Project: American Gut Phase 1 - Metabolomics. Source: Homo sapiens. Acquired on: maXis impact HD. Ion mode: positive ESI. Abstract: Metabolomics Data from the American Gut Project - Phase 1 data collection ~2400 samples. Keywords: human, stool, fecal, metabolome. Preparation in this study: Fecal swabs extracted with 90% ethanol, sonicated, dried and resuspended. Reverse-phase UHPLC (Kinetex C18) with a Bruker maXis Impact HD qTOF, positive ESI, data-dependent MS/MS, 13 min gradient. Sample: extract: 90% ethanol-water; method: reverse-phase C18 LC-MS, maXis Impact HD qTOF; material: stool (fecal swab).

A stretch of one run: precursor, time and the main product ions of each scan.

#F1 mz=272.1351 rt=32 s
<pre>
86.097 (10)
122.029 (10)
126.069 (15)
166.099 (38)
182.132 (9)
186.125 (9)
193.105 (10)
212.103 (100)
213.100 (11)
229.128 (25)
237.124 (10)
249.078 (10)
252.138 (9)
272.137 (60)
</pre>

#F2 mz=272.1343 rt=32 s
<pre>
115.073 (9)
126.066 (10)
142.081 (6)
166.096 (34)
167.097 (7)
184.107 (6)
193.096 (10)
212.103 (100)
213.105 (19)
229.128 (12)
236.762 (6)
253.117 (8)
255.138 (16)
272.135 (54)
</pre>

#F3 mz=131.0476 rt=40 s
<pre>
86.096 (52)
103.053 (100)
104.056 (8)
105.043 (3)
131.048 (33)
</pre>

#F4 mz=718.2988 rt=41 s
<pre>
120.079 (56)
126.055 (8)
138.053 (9)
163.059 (6)
166.084 (100)
167.085 (16)
168.064 (15)
179.992 (6)
188.063 (15)
204.085 (18)
385.082 (30)
386.087 (8)
550.159 (15)
690.248 (11)
</pre>

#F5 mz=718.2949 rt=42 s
<pre>
120.080 (35)
126.052 (7)
138.057 (13)
166.087 (100)
167.090 (7)
168.067 (13)
204.081 (6)
232.129 (14)
364.139 (6)
385.083 (22)
387.092 (6)
435.203 (11)
550.159 (8)
690.244 (8)
</pre>

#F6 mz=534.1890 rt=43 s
<pre>
120.081 (13)
164.027 (9)
166.085 (21)
178.049 (10)
205.027 (10)
205.047 (11)
222.042 (49)
254.117 (14)
351.106 (16)
369.109 (100)
370.110 (12)
387.113 (15)
464.978 (10)
480.327 (9)
</pre>

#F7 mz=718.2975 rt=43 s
<pre>
120.079 (59)
121.082 (11)
138.055 (9)
149.056 (8)
166.085 (100)
167.085 (34)
168.064 (8)
176.015 (15)
204.087 (38)
215.103 (13)
232.128 (8)
279.099 (9)
385.081 (42)
387.094 (7)
</pre>

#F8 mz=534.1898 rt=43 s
<pre>
149.057 (11)
166.088 (17)
178.054 (19)
204.031 (20)
222.044 (12)
240.055 (41)
264.072 (16)
267.085 (11)
269.011 (10)
303.099 (10)
351.089 (11)
369.112 (100)
370.111 (27)
387.122 (34)
</pre>

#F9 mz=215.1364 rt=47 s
<pre>
116.070 (89)
122.015 (6)
125.014 (6)
126.965 (5)
128.045 (7)
129.010 (5)
134.059 (5)
147.109 (5)
156.972 (6)
168.064 (5)
170.037 (8)
199.016 (10)
199.067 (8)
215.137 (100)
</pre>

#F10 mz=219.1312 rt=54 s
<pre>
86.096 (39)
98.024 (10)
113.017 (7)
120.062 (7)
132.101 (55)
172.089 (10)
173.128 (40)
174.062 (8)
184.095 (8)
201.123 (29)
202.108 (12)
217.051 (9)
217.105 (58)
219.134 (100)
</pre>

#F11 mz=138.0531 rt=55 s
<pre>
93.054 (5)
120.039 (8)
126.044 (100)
135.048 (23)
138.053 (16)
</pre>

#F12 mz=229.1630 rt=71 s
<pre>
84.081 (28)
86.093 (100)
124.109 (28)
147.037 (24)
160.970 (23)
168.063 (19)
181.949 (17)
183.004 (27)
183.149 (40)
185.129 (19)
188.111 (24)
188.953 (25)
195.129 (38)
214.032 (29)
</pre>

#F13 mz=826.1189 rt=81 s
<pre>
138.054 (4)
146.058 (12)
188.068 (24)
203.053 (4)
205.095 (39)
206.103 (4)
269.932 (4)
311.940 (4)
540.006 (11)
621.924 (6)
622.028 (100)
623.029 (19)
624.036 (4)
644.016 (6)
</pre>

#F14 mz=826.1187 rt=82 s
<pre>
146.058 (6)
170.055 (2)
188.070 (23)
189.074 (2)
205.097 (23)
206.102 (8)
245.939 (2)
288.929 (3)
475.992 (6)
539.997 (7)
622.029 (100)
623.031 (12)
624.033 (3)
644.019 (2)
</pre>

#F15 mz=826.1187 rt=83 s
<pre>
144.081 (2)
146.058 (3)
188.070 (27)
189.070 (4)
205.095 (25)
206.101 (3)
245.936 (3)
331.957 (2)
393.969 (3)
477.993 (2)
540.009 (7)
558.017 (3)
622.027 (100)
623.029 (13)
</pre>

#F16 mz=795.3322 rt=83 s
<pre>
118.067 (17)
138.053 (13)
175.086 (100)
188.071 (48)
204.091 (17)
205.094 (76)
206.100 (15)
228.023 (12)
228.135 (11)
315.120 (10)
351.959 (10)
366.141 (15)
622.035 (31)
731.337 (10)
</pre>

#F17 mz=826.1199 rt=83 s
<pre>
159.088 (2)
188.068 (16)
189.076 (3)
205.096 (26)
206.099 (4)
393.971 (2)
477.985 (2)
540.006 (4)
622.029 (100)
623.030 (12)
</pre>

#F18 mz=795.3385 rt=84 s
<pre>
157.076 (21)
159.074 (11)
168.060 (10)
175.086 (100)
176.087 (12)
188.069 (62)
205.096 (40)
206.098 (19)
228.138 (13)
388.113 (11)
413.982 (10)
477.984 (11)
622.036 (30)
792.355 (10)
</pre>

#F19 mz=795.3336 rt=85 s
<pre>
118.066 (10)
126.057 (10)
138.050 (9)
146.062 (8)
157.077 (10)
175.084 (100)
188.073 (23)
204.088 (18)
205.097 (34)
206.096 (12)
455.209 (9)
622.025 (9)
644.013 (7)
691.671 (8)
</pre>

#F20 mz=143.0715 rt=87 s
<pre>
85.064 (5)
104.045 (5)
114.092 (4)
115.054 (15)
117.070 (6)
128.047 (8)
131.975 (13)
132.977 (8)
143.072 (100)
</pre>

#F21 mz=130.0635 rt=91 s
<pre>
78.999 (6)
84.082 (11)
84.956 (4)
130.065 (100)
</pre>

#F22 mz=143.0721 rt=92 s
<pre>
97.969 (3)
104.046 (4)
106.941 (3)
112.057 (2)
113.963 (6)
115.051 (12)
117.063 (3)
129.056 (4)
143.071 (100)
</pre>

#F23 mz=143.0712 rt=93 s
<pre>
115.053 (26)
115.967 (4)
116.020 (5)
116.050 (4)
117.055 (10)
118.067 (6)
118.957 (4)
125.976 (5)
127.051 (5)
128.048 (3)
128.064 (3)
143.071 (100)
</pre>

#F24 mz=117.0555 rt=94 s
<pre>
91.051 (14)
114.087 (16)
115.053 (16)
117.057 (100)
</pre>

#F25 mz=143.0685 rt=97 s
<pre>
97.967 (4)
100.940 (5)
113.963 (4)
115.053 (45)
116.057 (12)
117.059 (11)
118.062 (8)
127.972 (5)
143.070 (100)
</pre>

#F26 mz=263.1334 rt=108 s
<pre>
86.096 (15)
87.098 (3)
130.054 (2)
131.052 (2)
132.079 (3)
132.101 (8)
133.105 (7)
159.089 (2)
245.094 (6)
261.130 (100)
263.133 (33)
</pre>

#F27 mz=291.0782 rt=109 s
<pre>
132.067 (6)
159.978 (7)
164.070 (7)
200.967 (6)
217.084 (6)
219.943 (7)
221.072 (13)
239.076 (9)
240.929 (6)
247.091 (7)
251.081 (12)
272.139 (6)
289.088 (54)
291.082 (100)
</pre>

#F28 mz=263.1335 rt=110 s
<pre>
86.096 (3)
159.091 (5)
245.093 (3)
261.129 (100)
263.133 (21)
</pre>

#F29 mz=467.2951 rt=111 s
<pre>
86.096 (5)
116.070 (21)
117.062 (3)
189.097 (2)
227.073 (2)
229.108 (3)
229.153 (100)
230.157 (6)
231.169 (15)
273.125 (3)
331.149 (4)
343.149 (2)
398.285 (2)
440.005 (2)
</pre>

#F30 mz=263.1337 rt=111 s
<pre>
86.097 (2)
144.078 (2)
159.092 (8)
245.096 (4)
261.129 (100)
263.136 (34)
</pre>

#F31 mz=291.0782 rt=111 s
<pre>
128.959 (8)
145.017 (7)
152.103 (9)
163.024 (7)
177.040 (12)
179.007 (8)
205.018 (10)
231.085 (10)
236.835 (8)
237.074 (9)
270.113 (8)
273.127 (8)
289.087 (100)
291.082 (57)
</pre>

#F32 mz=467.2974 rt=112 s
<pre>
116.068 (16)
207.056 (3)
227.129 (2)
229.153 (100)
230.155 (17)
231.169 (24)
239.147 (3)
331.134 (2)
</pre>

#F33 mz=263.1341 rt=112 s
<pre>
132.078 (2)
144.082 (3)
159.089 (5)
170.059 (2)
245.089 (6)
261.129 (100)
263.133 (26)
</pre>

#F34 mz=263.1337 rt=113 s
<pre>
159.092 (6)
245.091 (7)
261.129 (100)
263.136 (28)
</pre>

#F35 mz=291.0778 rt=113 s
<pre>
86.091 (9)
107.050 (8)
144.063 (9)
159.072 (8)
177.037 (11)
195.053 (10)
201.064 (9)
205.095 (8)
207.044 (8)
221.068 (24)
230.088 (13)
251.901 (9)
289.087 (100)
291.082 (67)
</pre>

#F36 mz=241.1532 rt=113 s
<pre>
89.059 (100)
90.062 (62)
91.064 (16)
95.030 (8)
133.085 (54)
134.069 (8)
134.087 (44)
146.038 (10)
152.101 (11)
156.075 (11)
178.116 (28)
222.090 (10)
239.142 (8)
241.155 (9)
</pre>

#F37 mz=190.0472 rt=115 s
<pre>
116.048 (25)
143.117 (10)
144.043 (39)
145.044 (6)
162.054 (90)
163.018 (8)
165.066 (10)
179.040 (11)
190.048 (100)
</pre>

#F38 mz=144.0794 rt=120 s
<pre>
97.097 (4)
98.097 (7)
115.053 (8)
117.978 (9)
144.079 (100)
</pre>

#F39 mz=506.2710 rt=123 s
<pre>
85.047 (10)
146.060 (14)
163.062 (9)
180.077 (20)
195.116 (11)
222.105 (10)
241.080 (9)
279.120 (10)
389.172 (9)
411.134 (10)
446.187 (13)
460.266 (17)
462.279 (9)
506.273 (100)
</pre>

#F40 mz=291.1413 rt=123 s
<pre>
95.046 (8)
115.048 (9)
128.048 (12)
131.066 (9)
147.111 (9)
152.987 (10)
170.057 (8)
186.050 (10)
188.070 (14)
227.068 (10)
232.149 (10)
259.118 (9)
273.119 (11)
291.141 (100)
</pre>

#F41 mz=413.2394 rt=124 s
<pre>
171.109 (34)
172.111 (12)
199.104 (19)
215.137 (34)
228.127 (11)
233.089 (12)
253.129 (11)
312.191 (15)
338.093 (12)
354.662 (12)
395.147 (17)
407.099 (18)
411.662 (13)
413.238 (100)
</pre>

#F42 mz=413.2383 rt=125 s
<pre>
111.124 (12)
139.036 (12)
171.113 (37)
173.090 (27)
187.104 (13)
191.058 (12)
199.106 (36)
213.126 (14)
215.139 (73)
312.195 (28)
367.115 (12)
368.121 (13)
411.198 (14)
413.241 (100)
</pre>

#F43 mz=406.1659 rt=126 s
<pre>
120.063 (5)
130.084 (5)
154.083 (6)
173.053 (5)
191.113 (5)
202.093 (5)
216.084 (7)
273.067 (5)
275.033 (5)
275.109 (5)
319.134 (43)
344.167 (16)
404.145 (5)
406.167 (100)
</pre>

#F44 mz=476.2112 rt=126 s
<pre>
145.063 (12)
188.079 (7)
213.127 (15)
235.107 (8)
236.097 (33)
264.094 (12)
363.169 (13)
373.169 (7)
379.156 (28)
380.155 (7)
459.200 (7)
473.145 (10)
473.230 (7)
476.214 (100)
</pre>

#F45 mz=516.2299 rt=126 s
<pre>
102.052 (23)
127.007 (11)
130.049 (18)
138.053 (11)
145.060 (13)
173.057 (24)
183.110 (11)
275.097 (12)
302.098 (61)
303.105 (11)
373.171 (20)
401.166 (100)
514.271 (12)
516.226 (26)
</pre>

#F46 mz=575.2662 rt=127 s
<pre>
181.057 (23)
186.122 (79)
198.063 (16)
214.121 (23)
217.085 (27)
225.085 (16)
229.118 (27)
245.077 (28)
329.142 (15)
362.154 (40)
458.184 (24)
477.204 (15)
573.218 (23)
575.268 (100)
</pre>

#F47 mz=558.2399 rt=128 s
<pre>
151.041 (14)
167.033 (26)
203.104 (16)
204.083 (18)
215.054 (14)
229.153 (16)
231.096 (44)
256.076 (13)
274.091 (100)
275.094 (16)
292.097 (24)
344.180 (35)
366.137 (16)
459.247 (63)
</pre>

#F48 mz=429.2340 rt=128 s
<pre>
120.081 (5)
127.095 (5)
185.088 (6)
187.110 (11)
203.097 (5)
215.139 (100)
330.167 (16)
338.107 (5)
343.160 (5)
349.180 (40)
409.088 (6)
427.151 (10)
427.189 (11)
429.231 (8)
</pre>

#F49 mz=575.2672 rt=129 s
<pre>
85.029 (13)
136.074 (18)
169.098 (18)
186.123 (84)
187.122 (17)
214.117 (49)
217.084 (27)
245.075 (13)
295.159 (12)
329.143 (38)
362.157 (21)
431.671 (15)
458.191 (39)
575.268 (100)
</pre>

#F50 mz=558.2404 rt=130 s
<pre>
121.028 (27)
126.054 (30)
140.070 (26)
186.076 (40)
197.046 (22)
203.101 (29)
205.092 (21)
231.098 (43)
274.091 (100)
275.094 (43)
292.097 (24)
344.178 (33)
459.237 (53)
547.262 (22)
</pre>

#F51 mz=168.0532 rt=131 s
<pre>
100.966 (5)
113.035 (6)
120.030 (6)
126.041 (8)
133.036 (5)
138.940 (5)
139.050 (25)
145.025 (5)
146.041 (4)
148.056 (12)
153.049 (5)
155.045 (7)
163.027 (6)
168.053 (100)
</pre>

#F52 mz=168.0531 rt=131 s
<pre>
84.960 (2)
104.030 (2)
113.143 (2)
116.963 (2)
121.081 (2)
124.025 (2)
124.986 (2)
126.020 (1)
126.044 (9)
132.979 (2)
139.050 (16)
146.042 (5)
148.057 (6)
168.053 (100)
</pre>

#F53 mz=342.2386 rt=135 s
<pre>
111.076 (11)
116.072 (17)
128.069 (15)
156.075 (12)
207.063 (11)
209.123 (11)
217.118 (10)
226.114 (10)
228.132 (18)
229.149 (17)
255.168 (14)
256.159 (10)
325.147 (10)
342.238 (100)
</pre>

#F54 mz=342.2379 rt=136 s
<pre>
84.086 (8)
86.096 (13)
101.029 (5)
116.071 (9)
179.138 (6)
185.097 (6)
200.140 (5)
209.167 (8)
229.160 (6)
296.165 (5)
309.155 (8)
325.154 (8)
340.224 (6)
342.237 (100)
</pre>

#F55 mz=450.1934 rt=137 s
<pre>
147.113 (4)
173.090 (3)
224.103 (3)
229.128 (3)
242.084 (3)
305.159 (4)
319.129 (3)
363.160 (29)
364.165 (5)
371.225 (3)
388.183 (5)
415.346 (3)
448.224 (5)
450.195 (100)
</pre>

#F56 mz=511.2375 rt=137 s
<pre>
133.083 (5)
136.073 (4)
197.127 (6)
203.069 (4)
283.112 (4)
300.154 (5)
347.135 (4)
349.182 (22)
350.190 (7)
398.274 (4)
439.660 (4)
509.164 (47)
509.263 (5)
511.236 (100)
</pre>

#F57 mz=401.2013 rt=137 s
<pre>
129.101 (13)
183.149 (15)
224.107 (12)
229.154 (100)
230.159 (18)
253.274 (13)
257.100 (13)
270.107 (31)
312.112 (13)
354.203 (14)
355.198 (35)
383.188 (36)
399.197 (20)
401.204 (87)
</pre>

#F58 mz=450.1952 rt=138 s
<pre>
156.077 (6)
283.156 (6)
303.142 (6)
305.157 (9)
319.683 (6)
363.161 (63)
371.223 (8)
389.198 (5)
420.178 (6)
431.134 (6)
432.182 (11)
448.181 (6)
448.198 (7)
450.193 (100)
</pre>

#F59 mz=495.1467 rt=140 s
<pre>
139.053 (9)
147.097 (11)
159.105 (9)
183.075 (100)
193.017 (12)
204.078 (9)
213.122 (20)
359.205 (11)
375.179 (12)
413.180 (11)
475.159 (11)
492.249 (12)
493.149 (10)
495.150 (94)
</pre>

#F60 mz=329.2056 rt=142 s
<pre>
87.043 (3)
89.059 (85)
90.062 (5)
133.085 (91)
134.088 (9)
177.111 (42)
178.114 (6)
221.137 (9)
239.148 (6)
283.175 (7)
327.200 (100)
329.206 (5)
</pre>

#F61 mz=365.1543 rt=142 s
<pre>
305.158 (12)
363.161 (100)
365.158 (31)
</pre>

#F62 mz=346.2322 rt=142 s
<pre>
89.059 (48)
90.062 (3)
133.084 (49)
134.089 (5)
177.111 (21)
178.113 (3)
183.077 (12)
221.137 (5)
239.148 (4)
283.173 (3)
327.200 (100)
328.205 (29)
329.205 (4)
344.226 (5)
</pre>

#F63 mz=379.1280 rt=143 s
<pre>
163.026 (4)
205.023 (6)
207.054 (6)
233.070 (5)
247.087 (4)
249.036 (5)
251.080 (9)
277.095 (10)
292.057 (5)
293.074 (4)
319.130 (6)
322.123 (5)
377.135 (17)
379.127 (100)
</pre>

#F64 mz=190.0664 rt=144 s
<pre>
117.039 (4)
126.043 (6)
135.047 (8)
139.050 (23)
144.063 (4)
146.038 (7)
148.053 (15)
149.082 (3)
150.954 (5)
152.063 (4)
161.065 (25)
168.053 (9)
169.050 (6)
190.067 (100)
</pre>

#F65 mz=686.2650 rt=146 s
<pre>
93.066 (5)
167.113 (6)
171.069 (5)
187.107 (100)
188.109 (11)
201.056 (5)
233.041 (11)
272.115 (6)
330.094 (8)
483.161 (5)
483.218 (7)
516.189 (7)
593.210 (8)
686.257 (42)
</pre>

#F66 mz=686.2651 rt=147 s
<pre>
138.057 (11)
187.106 (100)
213.126 (11)
243.131 (9)
264.133 (8)
270.091 (10)
298.118 (11)
330.092 (8)
377.155 (9)
483.223 (21)
483.712 (10)
585.222 (8)
664.604 (8)
686.263 (74)
</pre>

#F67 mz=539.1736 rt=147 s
<pre>
116.071 (3)
160.893 (3)
166.054 (3)
243.086 (6)
243.116 (2)
283.113 (3)
306.102 (2)
349.111 (2)
377.142 (11)
379.154 (3)
419.226 (12)
439.215 (2)
479.765 (2)
539.175 (100)
</pre>

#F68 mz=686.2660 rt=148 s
<pre>
121.099 (10)
187.107 (100)
204.089 (8)
213.123 (10)
269.119 (8)
274.099 (8)
282.096 (9)
302.077 (8)
317.177 (9)
330.083 (9)
419.138 (11)
425.241 (8)
593.228 (8)
686.267 (60)
</pre>

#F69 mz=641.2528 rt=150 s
<pre>
89.059 (18)
133.085 (25)
156.010 (11)
177.110 (8)
221.138 (3)
271.031 (14)
371.227 (100)
372.231 (17)
</pre>

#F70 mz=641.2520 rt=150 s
<pre>
89.059 (11)
133.085 (16)
156.010 (10)
177.111 (8)
221.137 (3)
271.030 (10)
371.227 (100)
372.230 (18)
373.231 (3)
</pre>

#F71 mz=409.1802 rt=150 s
<pre>
349.180 (10)
407.188 (100)
409.183 (40)
</pre>

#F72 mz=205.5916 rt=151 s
<pre>
81.068 (4)
119.006 (5)
124.991 (8)
126.044 (15)
139.052 (20)
145.016 (28)
148.058 (9)
161.010 (5)
161.063 (69)
163.027 (29)
174.072 (4)
181.036 (8)
183.077 (100)
189.042 (25)
</pre>

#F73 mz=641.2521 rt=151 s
<pre>
89.059 (16)
133.085 (20)
156.010 (12)
177.110 (13)
271.030 (13)
272.035 (2)
371.227 (100)
372.230 (17)
373.228 (3)
</pre>

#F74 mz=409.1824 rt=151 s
<pre>
349.183 (11)
350.186 (3)
407.188 (100)
409.187 (13)
</pre>

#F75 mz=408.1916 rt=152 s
<pre>
349.183 (57)
350.186 (10)
408.192 (100)
</pre>

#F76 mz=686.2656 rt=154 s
<pre>
126.034 (10)
173.079 (7)
187.106 (100)
188.111 (16)
195.072 (10)
199.109 (7)
268.123 (8)
326.096 (9)
330.099 (10)
483.218 (12)
540.196 (8)
668.746 (13)
683.387 (7)
686.264 (79)
</pre>

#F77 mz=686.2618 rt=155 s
<pre>
171.070 (10)
187.105 (67)
217.114 (10)
264.139 (9)
314.133 (9)
363.235 (8)
376.164 (13)
482.210 (8)
483.226 (8)
483.718 (14)
484.212 (9)
585.353 (9)
677.256 (10)
686.262 (100)
</pre>

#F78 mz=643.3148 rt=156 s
<pre>
106.998 (3)
213.091 (9)
227.104 (23)
231.160 (5)
399.214 (3)
437.219 (3)
459.279 (3)
481.257 (12)
482.263 (4)
549.283 (3)
641.183 (6)
641.247 (12)
641.350 (3)
643.317 (100)
</pre>

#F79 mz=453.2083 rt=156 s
<pre>
79.052 (1)
84.079 (1)
160.991 (1)
177.111 (1)
233.068 (1)
238.108 (1)
313.112 (1)
337.120 (1)
407.168 (1)
411.136 (1)
424.142 (1)
434.135 (1)
451.207 (2)
453.208 (100)
</pre>

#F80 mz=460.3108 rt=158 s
<pre>
89.058 (14)
90.059 (5)
133.084 (19)
164.078 (3)
177.110 (9)
187.110 (3)
193.064 (3)
195.060 (4)
292.087 (4)
415.254 (53)
416.247 (5)
439.208 (6)
458.268 (5)
460.310 (100)
</pre>

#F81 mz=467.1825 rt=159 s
<pre>
227.105 (2)
349.183 (2)
365.149 (3)
407.187 (16)
465.125 (2)
465.193 (100)
467.188 (47)
</pre>

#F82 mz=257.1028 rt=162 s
<pre>
125.027 (16)
138.034 (14)
147.038 (40)
160.042 (22)
176.985 (14)
179.001 (22)
182.059 (17)
205.016 (38)
221.024 (11)
226.084 (14)
231.031 (18)
235.089 (20)
249.044 (12)
257.103 (100)
</pre>

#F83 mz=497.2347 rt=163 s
<pre>
437.237 (14)
438.239 (3)
495.241 (100)
497.237 (79)
</pre>

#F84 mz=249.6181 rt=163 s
<pre>
145.015 (23)
152.058 (11)
161.064 (28)
162.066 (7)
163.027 (25)
174.070 (9)
183.076 (27)
189.043 (19)
196.083 (8)
205.089 (30)
207.054 (38)
225.062 (7)
227.103 (100)
233.068 (32)
</pre>

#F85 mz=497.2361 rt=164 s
<pre>
437.235 (12)
438.238 (3)
495.241 (100)
497.239 (13)
</pre>

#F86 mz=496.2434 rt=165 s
<pre>
437.236 (61)
438.240 (11)
439.240 (3)
496.245 (100)
</pre>

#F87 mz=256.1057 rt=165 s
<pre>
125.025 (12)
138.031 (19)
146.040 (19)
160.047 (16)
161.063 (18)
168.055 (15)
183.078 (19)
205.090 (22)
207.052 (16)
212.078 (13)
225.089 (11)
227.106 (27)
234.084 (11)
256.106 (100)
</pre>

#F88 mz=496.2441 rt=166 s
<pre>
437.236 (58)
438.238 (8)
496.244 (100)
</pre>

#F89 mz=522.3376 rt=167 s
<pre>
87.043 (4)
89.059 (51)
133.085 (51)
177.111 (23)
221.136 (8)
265.164 (4)
271.129 (10)
309.189 (3)
459.280 (3)
503.306 (100)
504.310 (21)
505.311 (5)
520.333 (92)
522.339 (5)
</pre>

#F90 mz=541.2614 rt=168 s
<pre>
481.260 (9)
482.264 (3)
539.151 (1)
539.269 (63)
541.263 (100)
</pre>

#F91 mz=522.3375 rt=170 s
<pre>
87.043 (3)
89.059 (48)
133.085 (46)
134.088 (3)
177.110 (20)
221.137 (7)
265.163 (3)
309.190 (3)
459.279 (3)
503.306 (100)
504.309 (21)
505.311 (5)
520.332 (90)
522.339 (5)
</pre>
